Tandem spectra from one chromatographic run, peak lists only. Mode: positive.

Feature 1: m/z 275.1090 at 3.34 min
108.047 52
166.066 53
182.081 85
193.077 205
194.084 999
195.089 464
209.071 51
210.079 99
211.086 209
226.073 839
227.074 153

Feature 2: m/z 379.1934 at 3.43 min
95.059 60
309.174 48
379.194 999

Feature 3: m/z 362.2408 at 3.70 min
362.241 999

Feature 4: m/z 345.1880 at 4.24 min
303.139 144
345.188 999

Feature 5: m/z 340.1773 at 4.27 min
133.085 888
145.016 762
233.066 950
315.656 999
337.671 901

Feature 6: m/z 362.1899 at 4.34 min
133.086 241
189.041 416
360.207 267
362.189 999

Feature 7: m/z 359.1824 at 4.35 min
133.085 122
144.077 134
152.059 117
163.026 168
177.110 123
196.084 141
207.052 206
233.070 572
240.110 138
251.081 353
277.093 292
321.125 115
337.169 470
359.186 999

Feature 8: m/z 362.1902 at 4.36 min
133.090 269
209.049 187
359.684 259
360.199 196
362.189 999

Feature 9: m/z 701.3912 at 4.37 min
701.391 999

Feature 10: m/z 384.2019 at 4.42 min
133.083 172
177.114 163
189.038 111
233.069 101
381.697 103
382.194 160
384.203 999

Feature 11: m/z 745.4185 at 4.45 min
745.417 999
745.536 42

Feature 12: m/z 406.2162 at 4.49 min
177.109 94
245.068 97
403.709 86
406.215 999

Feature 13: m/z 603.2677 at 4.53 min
209.049 40
227.059 415
228.062 53
245.069 656
246.072 57
263.080 377
264.084 69
415.163 999
416.165 228
417.167 32
433.173 46

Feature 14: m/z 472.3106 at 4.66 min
133.086 983
144.078 359
173.119 340
177.112 643
260.149 557
469.254 999
470.240 372

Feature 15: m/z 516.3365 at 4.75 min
133.085 999
144.077 914
173.113 649
177.113 720
513.272 511
513.772 819

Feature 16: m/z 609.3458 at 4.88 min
567.299 17
568.300 19
609.344 999

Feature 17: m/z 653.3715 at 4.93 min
611.321 25
612.324 15
613.336 10
653.371 999

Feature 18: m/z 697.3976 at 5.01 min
697.398 999

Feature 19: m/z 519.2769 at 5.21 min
459.251 36
477.232 114
519.276 999

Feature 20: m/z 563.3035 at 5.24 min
262.124 10
503.280 17
521.254 47
522.262 10
563.303 999

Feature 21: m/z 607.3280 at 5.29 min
177.115 14
565.280 47
607.329 999

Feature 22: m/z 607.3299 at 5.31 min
547.304 22
548.310 11
565.283 45
566.283 29
607.330 999

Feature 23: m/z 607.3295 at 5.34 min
133.087 24
144.072 24
547.317 35
565.283 62
566.288 26
607.329 999

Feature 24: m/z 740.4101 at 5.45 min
697.357 41
698.361 37
740.411 999

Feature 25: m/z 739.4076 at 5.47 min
697.358 18
739.406 999

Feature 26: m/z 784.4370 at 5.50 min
783.435 999
784.437 472

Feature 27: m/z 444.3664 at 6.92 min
307.263 566
399.170 999
444.368 327

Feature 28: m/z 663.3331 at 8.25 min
371.176 33
543.387 56
563.402 34
661.397 31
663.336 999

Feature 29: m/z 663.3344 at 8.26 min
133.086 22
177.111 26
543.378 45
663.334 999

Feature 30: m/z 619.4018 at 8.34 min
617.867 37
619.403 999

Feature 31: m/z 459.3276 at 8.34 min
459.329 999

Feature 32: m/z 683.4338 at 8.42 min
133.082 23
683.432 999

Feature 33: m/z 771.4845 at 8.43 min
771.485 999

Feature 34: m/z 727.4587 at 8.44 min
727.458 999

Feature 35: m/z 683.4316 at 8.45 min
597.304 19
683.432 999

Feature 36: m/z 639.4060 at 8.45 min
283.268 18
639.407 999

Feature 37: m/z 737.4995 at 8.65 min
133.088 27
737.499 999

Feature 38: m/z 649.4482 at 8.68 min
133.085 10
649.448 999

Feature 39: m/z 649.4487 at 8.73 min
133.082 47
177.110 32
649.448 999

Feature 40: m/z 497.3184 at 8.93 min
166.090 56
177.112 62
333.190 102
377.206 52
427.217 86
495.306 61
497.317 999

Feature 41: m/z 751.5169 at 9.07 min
133.089 27
751.518 999

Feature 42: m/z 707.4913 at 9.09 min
133.088 12
707.491 999

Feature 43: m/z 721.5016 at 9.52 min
720.115 66
720.448 33
721.506 999

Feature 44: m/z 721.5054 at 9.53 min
133.086 39
721.505 999

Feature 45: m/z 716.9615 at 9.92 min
133.087 101
144.077 92
166.087 58
333.189 61
714.955 52
716.962 999

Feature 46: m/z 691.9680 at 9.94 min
117.089 327
133.087 999
144.078 500
166.087 508
177.111 885
178.115 369
210.116 394
289.153 308
322.238 339
333.191 294
419.232 350
421.243 336

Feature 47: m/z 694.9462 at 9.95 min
133.086 84
144.076 119
166.088 118
188.103 61
210.115 65
221.139 90
333.189 55
691.492 281
692.500 345
694.948 999

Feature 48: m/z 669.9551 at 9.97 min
133.086 999
143.105 255
144.077 340
166.089 731
177.112 579
210.116 220
221.134 293
377.209 261

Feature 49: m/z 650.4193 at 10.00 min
144.079 127
166.091 60
177.112 87
188.102 132
210.114 54
333.191 55
647.469 999
647.934 63
648.473 737
648.732 54
650.421 976

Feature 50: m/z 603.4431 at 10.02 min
133.083 16
603.442 999

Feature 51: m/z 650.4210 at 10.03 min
188.104 37
647.470 999
648.470 691
648.741 57
650.417 216

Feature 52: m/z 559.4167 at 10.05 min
559.417 999

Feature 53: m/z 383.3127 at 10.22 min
214.253 35
368.387 55
383.312 999

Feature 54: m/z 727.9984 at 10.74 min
133.085 952
144.076 999
166.090 712
177.112 729
188.104 375
221.136 519
377.217 659
683.375 416

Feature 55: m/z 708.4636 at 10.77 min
133.087 140
144.073 80
177.110 51
188.108 88
210.115 57
221.137 50
708.463 999

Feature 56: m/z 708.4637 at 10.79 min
133.086 82
134.091 50
144.075 71
166.090 47
177.111 116
221.141 58
289.162 66
701.395 58
708.464 999

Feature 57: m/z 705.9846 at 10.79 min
117.090 301
133.085 739
144.074 940
166.090 324
177.113 999
188.101 474
210.116 270
221.141 273
377.220 316
421.238 306

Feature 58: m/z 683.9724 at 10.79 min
133.087 558
144.075 367
166.090 575
177.111 999
188.104 329
377.214 250

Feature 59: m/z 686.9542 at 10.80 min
133.086 64
144.076 146
166.091 61
177.113 120
333.195 57
377.209 48
378.223 63
421.224 46
515.362 45
657.352 47
686.953 999

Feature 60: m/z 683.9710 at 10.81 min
102.065 247
133.085 999
144.076 503
166.091 330
177.113 460
188.102 500
210.112 249
221.138 424
333.186 267
336.253 223
377.212 346
421.238 354
463.254 209

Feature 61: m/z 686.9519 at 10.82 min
133.086 97
134.088 56
144.077 84
166.091 83
177.114 102
686.949 999

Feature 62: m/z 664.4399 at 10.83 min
133.085 77
144.076 37
166.090 44
177.115 56
188.100 42
210.114 29
421.236 37
664.436 999

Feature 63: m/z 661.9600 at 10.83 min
133.087 999
144.076 843
155.097 240
166.088 322
177.111 447
188.104 571
210.117 285
221.137 312
232.129 205
309.275 234
377.211 242
421.236 303

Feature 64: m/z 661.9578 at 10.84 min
133.085 822
144.075 999
166.089 608
177.112 484
178.112 234
188.103 285
221.137 386
232.130 220
309.280 282
333.185 524
377.216 362
595.349 273
659.474 627
660.458 284

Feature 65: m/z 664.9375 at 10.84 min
133.085 83
144.078 76
166.086 45
177.111 125
210.115 41
310.276 38
333.196 44
377.214 84
664.937 999

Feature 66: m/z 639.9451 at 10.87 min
117.092 585
133.087 999
144.075 700
166.090 993
177.112 761
188.103 606
210.117 609
221.136 393
232.131 369
243.118 505
283.262 652
309.281 670
333.190 326
377.214 798

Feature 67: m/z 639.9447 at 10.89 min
124.078 289
133.086 999
144.076 844
166.088 792
177.110 568
188.106 262
283.261 668
289.163 376
310.287 304
311.287 329
333.185 324
377.210 399
499.357 344

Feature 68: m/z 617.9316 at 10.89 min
133.085 530
144.077 356
166.089 279
177.111 371
333.184 263
377.212 266
421.239 181
615.444 999

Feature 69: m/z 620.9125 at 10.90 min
133.086 103
144.078 52
188.101 48
333.192 46
620.912 999

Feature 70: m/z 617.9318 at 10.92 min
133.086 999
144.075 843
166.092 545
177.110 982
232.122 304
289.161 463
333.186 931
377.214 488
507.291 358
613.347 423
615.448 746

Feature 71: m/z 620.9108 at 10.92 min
133.085 76
177.111 61
333.183 54
620.911 999

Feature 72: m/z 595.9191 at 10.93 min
133.086 569
144.077 820
166.091 557
177.113 916
178.115 665
221.137 660
377.214 999
421.240 498
569.304 700

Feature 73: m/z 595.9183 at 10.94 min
133.085 999
144.078 814
166.088 320
175.094 253
177.112 876
188.099 462
199.089 412
210.113 412
221.138 347
377.213 573
421.243 332

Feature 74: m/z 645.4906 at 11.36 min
645.490 999

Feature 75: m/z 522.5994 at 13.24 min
298.351 26
522.598 999

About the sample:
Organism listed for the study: Homo sapiens
Mass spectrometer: maXis
Preparation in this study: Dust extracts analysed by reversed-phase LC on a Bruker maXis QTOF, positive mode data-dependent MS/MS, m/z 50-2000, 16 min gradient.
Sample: material: child mattress dust; health: no asthma
Dataset: Mattress Dust
